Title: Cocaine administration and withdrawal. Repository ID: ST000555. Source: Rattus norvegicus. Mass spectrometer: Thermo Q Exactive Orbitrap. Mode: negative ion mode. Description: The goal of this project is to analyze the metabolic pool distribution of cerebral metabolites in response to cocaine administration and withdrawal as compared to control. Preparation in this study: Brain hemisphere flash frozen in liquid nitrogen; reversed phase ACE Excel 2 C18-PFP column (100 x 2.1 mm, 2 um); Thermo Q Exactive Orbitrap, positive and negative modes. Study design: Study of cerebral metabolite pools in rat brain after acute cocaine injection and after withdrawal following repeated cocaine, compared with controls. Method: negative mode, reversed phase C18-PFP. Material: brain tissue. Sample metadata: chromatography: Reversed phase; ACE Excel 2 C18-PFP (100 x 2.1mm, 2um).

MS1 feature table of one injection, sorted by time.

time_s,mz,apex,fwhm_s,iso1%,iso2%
134,288.2,8.8e3,2,-,-
134,297.2,2.1e4,2,-,-
134,560.0,8.1e3,4,-,-
135,378.2,7.3e3,2,24,-
135,735.2,6.3e3,4,-,-
135,713.1,2.2e4,2,39,-
135,651.1,1.4e4,2,-,-
135,417.2,1.4e4,2,-,-
135,772.7,9.4e3,2,-,-
135,461.2,7.5e3,2,-,-
135,438.2,6.3e3,2,-,-
135,392.1,6.1e3,2,-,-
136,782.5,7.1e3,3,-,-
136,227.1,7.0e3,5,-,-
136,584.1,5.9e3,2,-,-
136,373.1,2.4e4,2,-,-
136,367.1,1.3e4,3,-,-
136,414.2,1.1e4,2,-,-
136,380.1,8.4e3,2,32,-
136,607.3,6.5e3,6,-,-
136,455.1,2.0e4,2,29,-
136,608.1,1.2e4,2,51,-
137,282.1,2.3e4,2,-,-
137,271.1,1.1e4,2,-,-
137,352.2,9.6e3,2,28,-
137,701.4,3.4e4,2,-,-
137,172.1,2.3e4,2,20,-
137,192.1,1.7e4,2,-,-
137,521.2,9.3e3,2,44,-
138,784.2,2.6e4,2,36,14
138,807.1,9.2e3,3,47,-
138,806.5,2.1e4,2,-,-
138,863.2,6.2e3,4,-,-
139,450.3,1.9e4,4,32,17
139,384.2,1.3e4,2,-,-
139,388.2,1.3e4,5,-,-
139,816.2,1.1e4,2,66,-
139,269.2,5.8e3,2,-,-
139,815.6,2.2e4,2,-,-
139,397.2,2.2e4,2,-,-
139,396.2,1.3e4,6,-,-
139,511.1,8.0e3,2,33,-
139,234.1,6.1e3,2,-,-
139,831.2,6.0e3,14,52,-
139,493.2,5.9e3,3,-,-
140,149.0,1.0e4,4,-,-
140,550.3,9.1e3,2,-,-
140,506.2,6.9e3,2,-,-
140,278.0,6.4e3,3,-,-
140,453.0,5.9e3,3,-,-
140,494.0,5.8e3,3,-,-
140,299.1,1.1e4,2,-,-
140,416.2,8.8e3,2,-,-
140,417.3,7.4e3,3,-,-
140,287.1,6.7e3,2,-,-
141,358.1,1.3e4,2,-,-
141,658.0,8.6e3,2,-,-
141,398.2,7.1e3,4,-,-
141,694.1,6.0e3,4,51,-
141,258.1,2.6e4,2,17,-
141,233.1,1.2e4,2,-,-
141,758.6,1.2e4,4,-,-
141,244.0,1.1e4,3,-,-
142,265.1,8.2e3,2,21,-
142,346.1,6.2e3,4,-,-
142,393.2,7.1e3,2,-,-
142,221.1,7.1e3,2,-,-
142,971.3,5.7e3,4,93,-
143,801.4,2.2e4,5,26,-
143,812.4,6.8e3,2,56,-
143,326.1,3.0e4,3,-,-
143,248.0,2.4e4,2,-,-
143,801.7,2.2e4,3,26,-
143,766.1,1.2e4,3,-,-
143,330.2,8.2e3,2,31,-
143,272.1,7.9e3,3,-,-
143,310.1,7.0e3,2,35,-
144,325.1,1.1e4,2,-,-
144,765.4,8.2e3,2,-,-
144,222.1,6.9e3,3,-,-
144,466.2,1.0e4,2,45,-
144,383.3,8.5e3,3,-,-
144,648.2,7.0e3,2,43,-
144,178.1,6.0e3,2,-,-
144,934.2,5.9e3,7,47,-
145,354.1,1.7e4,2,-,-
145,458.1,1.4e4,2,40,-
145,729.0,1.2e4,3,52,-
145,851.6,7.0e3,5,-,-
145,851.1,2.5e4,2,59,20
146,370.2,1.4e4,2,-,-
146,463.2,1.1e4,3,33,-
146,792.6,7.0e3,2,-,-
146,572.1,6.1e3,3,-,-
146,322.1,2.0e4,2,18,-
146,792.2,6.2e3,2,80,-
147,327.1,1.2e4,3,-,-
147,373.1,1.1e4,2,34,-
147,314.2,8.1e3,2,-,-
147,919.3,7.9e3,4,86,-
147,580.3,6.3e3,2,-,-
147,973.2,5.9e3,4,55,-
148,192.0,2.9e4,2,16,-
148,456.0,8.5e3,1,-,-
148,493.2,7.6e3,3,-,-
148,956.5,6.6e3,4,40,-
148,253.1,6.3e3,2,-,-
148,275.1,1.8e4,2,-,-
148,457.2,6.8e3,3,-,-
148,549.2,6.5e3,2,-,-
149,468.1,7.7e3,2,-,-
149,915.6,7.3e3,4,-,-
149,446.2,1.7e4,2,25,-
149,222.1,1.6e4,2,-,-
149,915.2,1.1e4,3,-,-
149,227.2,1.1e4,2,-,-
150,417.3,1.1e4,2,30,15
150,206.1,9.8e3,3,-,-
150,351.1,9.6e3,2,-,-
150,658.0,7.4e3,4,-,-
150,657.2,7.0e3,2,-,-
150,297.1,5.8e3,3,-,-
150,931.5,7.4e3,3,-,-
150,912.6,2.5e4,4,24,-
150,279.1,6.0e3,3,-,-
151,380.1,2.6e4,2,30,-
151,885.5,8.1e3,2,-,-
151,450.3,1.2e4,2,32,-
151,924.0,6.9e3,4,-,-
152,822.7,1.6e4,2,33,-
152,245.1,1.3e4,3,-,-
152,856.6,9.6e3,3,39,-
152,405.1,7.9e3,2,-,-
152,976.0,7.7e3,3,56,26
152,824.1,5.9e3,3,-,-
152,954.4,1.2e4,3,48,-
152,965.3,6.8e3,3,62,-
153,126.1,1.7e4,2,-,-
153,661.6,1.0e4,2,-,-
153,549.2,7.3e3,2,-,-
153,221.1,3.0e4,2,-,-
154,214.1,1.9e4,2,-,-
154,144.0,1.7e4,2,-,-
154,462.1,6.3e3,2,33,-
154,389.2,1.4e4,2,-,-
154,427.3,8.3e3,2,-,-
154,989.5,8.0e3,3,93,-
154,728.8,5.7e3,3,-,-
155,576.2,1.9e4,4,-,-
155,729.2,8.0e3,4,-,-
155,761.9,5.7e3,12,-,-
155,566.4,9.4e3,1,45,-
155,284.3,5.6e3,3,-,-
156,215.2,1.5e4,2,-,-
156,302.2,1.3e4,2,-,-
156,259.1,1.1e4,2,-,-
156,372.2,6.7e3,4,-,-
156,265.2,6.4e3,2,-,-
156,478.2,9.1e3,4,-,-
156,373.2,8.6e3,4,-,-
156,453.4,8.3e3,5,-,-
156,840.0,7.8e3,6,-,-
156,873.1,7.1e3,5,-,-
156,828.2,6.4e3,6,-,-
157,436.2,2.4e4,4,30,-
157,206.5,1.2e4,3,-,-
157,873.3,9.1e3,5,55,-
157,752.0,6.0e3,7,-,-
157,851.1,2.6e4,3,58,27
157,512.1,9.4e3,3,33,-
157,454.1,8.9e3,5,46,-
157,500.3,6.0e3,6,-,-
158,858.1,3.4e4,2,45,-
158,271.2,2.3e4,2,20,-
158,226.2,8.5e3,24,-,-
158,751.0,3.1e4,3,-,-
158,826.1,1.0e4,2,45,-
159,194.1,2.7e4,2,-,-
159,288.2,2.1e4,2,19,-
159,275.1,1.8e4,2,-,-
159,411.2,1.4e4,2,26,-
159,804.0,1.2e4,4,65,-
159,752.4,9.7e3,3,-,-
159,837.5,7.3e3,3,-,-
159,801.1,6.7e3,2,-,-
159,803.2,5.9e3,5,-,-
159,818.6,5.7e3,6,-,-
159,610.2,1.1e4,3,-,-
159,504.0,6.1e3,2,-,-
159,556.2,6.0e3,3,-,-
160,123.0,6.5e3,4,-,-
160,813.8,5.8e3,3,-,-
160,886.5,9.6e3,4,-,-
160,208.1,6.0e3,2,-,-
160,387.1,8.1e3,2,-,-
160,417.3,6.9e3,3,-,-
160,254.1,6.2e3,2,-,-
161,916.1,8.5e3,7,-,-
161,932.7,7.8e3,2,-,-
161,241.2,7.6e3,2,-,-
161,819.5,6.7e3,4,76,-
161,855.1,6.5e3,4,61,-
161,922.7,9.2e3,2,51,-
162,562.1,1.6e4,2,26,-
162,570.5,1.4e4,2,-,-
162,875.2,7.9e3,3,43,-
162,944.2,6.2e3,5,-,-
162,271.2,2.0e4,2,-,-
162,320.0,6.2e3,2,-,-
163,917.2,1.2e4,3,43,-
163,373.1,9.5e3,2,-,-
163,761.4,8.8e3,3,65,-
163,286.1,8.4e3,2,-,-
163,222.7,1.4e4,2,-,-
163,471.3,1.2e4,3,-,-
163,916.6,1.1e4,4,-,-
163,571.4,9.3e3,2,-,-
163,443.3,7.8e3,2,-,-
163,522.2,6.1e3,3,-,-
163,458.1,5.7e3,3,38,-
164,996.8,8.1e3,1,-,-
164,837.2,2.3e4,2,55,-
164,800.2,1.5e4,5,-,-
164,199.3,1.4e4,5,-,-
164,206.5,6.1e3,2,-,-
164,538.2,5.6e3,2,-,-
165,588.0,1.7e4,4,29,-
165,436.1,1.6e4,3,35,-
165,830.0,1.0e4,3,-,-
165,355.2,8.9e3,2,-,-
165,851.1,7.4e3,3,48,-
165,859.1,6.8e3,3,-,-
165,860.2,6.1e3,3,-,-
165,304.1,9.7e3,2,-,-
165,655.5,8.1e3,2,-,-
165,439.6,6.1e3,4,-,-
166,378.1,2.1e4,2,32,-
166,712.1,1.8e4,2,23,-
166,242.2,1.3e4,2,28,-
166,520.1,1.1e4,4,-,-
166,467.2,6.9e3,3,-,-
166,380.2,2.1e4,2,28,-
166,781.0,2.0e4,3,-,-
166,498.0,1.2e4,2,38,-
166,921.9,7.3e3,3,-,-
167,969.7,1.5e4,2,-,-
167,230.2,1.4e4,2,19,-
167,845.2,1.3e4,2,-,-
167,822.5,1.2e4,3,-,-
167,846.2,1.1e4,2,68,-
167,359.2,8.6e3,3,-,-
167,631.3,8.4e3,4,-,-
167,207.1,7.5e3,2,-,-
167,462.2,7.0e3,5,-,-
167,383.3,6.0e3,2,-,-
167,425.2,9.7e3,2,35,-
168,969.2,9.7e3,2,-,-
168,305.1,1.1e4,4,21,21
168,370.2,7.0e3,2,-,-
168,388.1,8.5e3,2,-,-
168,862.1,6.4e3,2,-,-
168,975.2,6.1e3,5,-,-
168,389.2,5.8e3,3,-,-
168,861.2,5.8e3,6,-,-
169,410.3,1.8e4,2,29,16
169,736.2,1.1e4,3,-,-
169,413.3,8.2e3,2,-,-
169,265.1,9.7e3,2,-,-
170,750.2,3.5e4,2,34,-
170,379.2,2.1e4,2,-,-
170,229.1,7.9e3,3,-,-
170,999.6,7.4e3,4,-,-
170,787.7,5.8e3,3,-,-
170,958.1,5.6e3,2,-,-
170,492.6,2.4e4,3,-,-
170,760.8,1.4e4,2,-,-
170,359.2,1.3e4,2,-,-
170,263.1,1.3e4,3,-,-
170,868.1,6.7e3,4,-,-
171,574.2,1.8e4,2,23,15
171,607.0,1.1e4,4,56,-
171,940.0,5.9e3,3,-,-
171,522.1,2.0e4,5,-,-
171,515.3,1.2e4,2,-,-
171,524.2,7.0e3,6,-,-
171,782.3,6.0e3,3,-,-
172,354.2,9.3e3,4,-,-
172,350.2,6.8e3,2,-,-
172,162.1,6.4e3,2,-,-
173,699.1,2.4e4,2,36,18
173,388.1,1.0e4,2,-,-
173,340.2,1.0e4,2,-,-
173,543.2,8.4e3,4,-,-
173,336.1,3.4e4,2,16,-
174,494.9,1.5e4,3,40,-
174,859.1,1.3e4,2,77,-
174,497.1,9.4e3,2,-,-
174,318.3,9.1e3,3,-,-
174,637.3,8.4e3,2,-,-
174,437.1,7.6e3,4,-,-
174,441.4,7.1e3,2,-,-
174,536.3,7.0e3,3,-,-
174,428.3,6.4e3,3,-,-
174,954.1,6.3e3,1,-,-
174,346.2,6.3e3,3,-,-
174,446.1,6.0e3,2,-,-
174,429.4,5.7e3,1,-,-
174,841.0,2.4e4,2,70,-
174,330.1,2.1e4,2,26,-
174,843.0,1.8e4,3,54,-
174,328.3,1.8e4,2,-,-
174,895.1,1.6e4,3,-,-
174,641.2,1.2e4,3,-,-
174,905.2,1.2e4,2,-,-
174,638.1,1.1e4,3,-,-
174,523.2,9.8e3,6,-,-
174,857.0,9.3e3,2,71,-
174,786.3,8.8e3,3,-,-
174,634.0,7.2e3,1,-,-
174,332.2,6.9e3,2,37,-
174,518.1,6.8e3,2,-,-
174,240.2,6.7e3,4,-,-
174,914.7,6.2e3,2,-,-
174,320.1,5.8e3,2,-,-
174,894.8,3.4e4,2,-,-
174,825.0,1.9e4,2,41,-
174,183.1,1.9e4,2,-,-
174,624.3,1.4e4,2,28,-
174,479.2,1.2e4,3,-,-
174,691.9,1.0e4,2,43,-
174,455.3,1.0e4,2,-,-
174,636.3,9.4e3,2,-,-
174,997.0,8.9e3,2,-,-
174,941.6,8.6e3,4,-,-
174,945.2,8.1e3,4,60,-
174,660.0,7.8e3,2,-,-
174,595.9,7.7e3,2,-,-
174,296.1,7.6e3,3,-,-
174,862.9,7.5e3,3,62,-
174,964.8,7.5e3,5,-,-
174,344.3,7.1e3,4,-,-
174,695.3,6.6e3,3,-,-
174,866.3,6.1e3,8,-,-
174,951.0,6.1e3,4,-,-
174,987.1,5.9e3,6,-,-
174,549.1,5.7e3,3,43,-
174,941.1,5.6e3,2,-,-
174,127.1,5.6e3,2,-,-
175,622.1,3.0e4,3,50,-
175,642.1,2.5e4,2,52,-
175,839.1,2.3e4,2,50,-
175,748.8,1.9e4,2,76,-
175,961.2,1.1e4,3,-,-
175,850.8,9.7e3,3,48,-
175,847.7,9.2e3,3,-,-
175,553.3,8.3e3,2,-,-
175,939.0,8.0e3,3,-,-
175,934.1,7.8e3,2,-,-
175,937.9,7.6e3,2,-,-
175,981.1,7.5e3,3,63,-
175,500.4,7.4e3,2,47,-
175,439.1,7.2e3,3,-,-
175,535.1,6.9e3,2,-,-
175,812.4,6.1e3,5,80,-
175,509.4,5.9e3,2,-,-
175,151.1,5.8e3,5,-,-
175,849.4,3.0e4,3,-,-
175,573.1,1.7e4,2,-,-
175,956.8,1.5e4,2,70,-
175,661.9,1.4e4,2,-,-
175,393.9,1.3e4,2,-,-
175,639.3,1.1e4,2,-,-
175,923.8,1.1e4,3,-,-
175,930.6,1.0e4,2,-,-
175,517.3,9.6e3,2,-,-
175,780.4,9.1e3,3,-,-
175,258.2,8.8e3,2,-,-
175,519.1,8.5e3,4,-,-
175,785.9,8.4e3,5,-,-
175,778.0,8.0e3,3,-,-
175,380.1,7.4e3,4,-,-
175,853.9,7.3e3,3,69,-
175,425.2,6.8e3,7,-,-
175,979.1,6.2e3,2,-,-
175,565.9,6.2e3,4,-,-
175,861.2,6.1e3,4,-,-
175,952.4,5.9e3,3,-,-
175,808.9,5.8e3,4,-,-
175,804.1,5.8e3,3,-,-
175,693.6,5.8e3,3,-,-
176,581.1,2.1e4,3,43,-
176,558.5,1.8e4,1,-,-
176,583.2,1.6e4,3,61,-
176,536.5,1.5e4,2,-,-
176,560.3,1.5e4,4,-,-
176,758.1,1.3e4,2,-,-
176,932.4,1.2e4,2,-,-
176,734.0,1.2e4,3,-,-
176,343.2,1.1e4,2,-,-
176,614.9,1.0e4,2,-,-
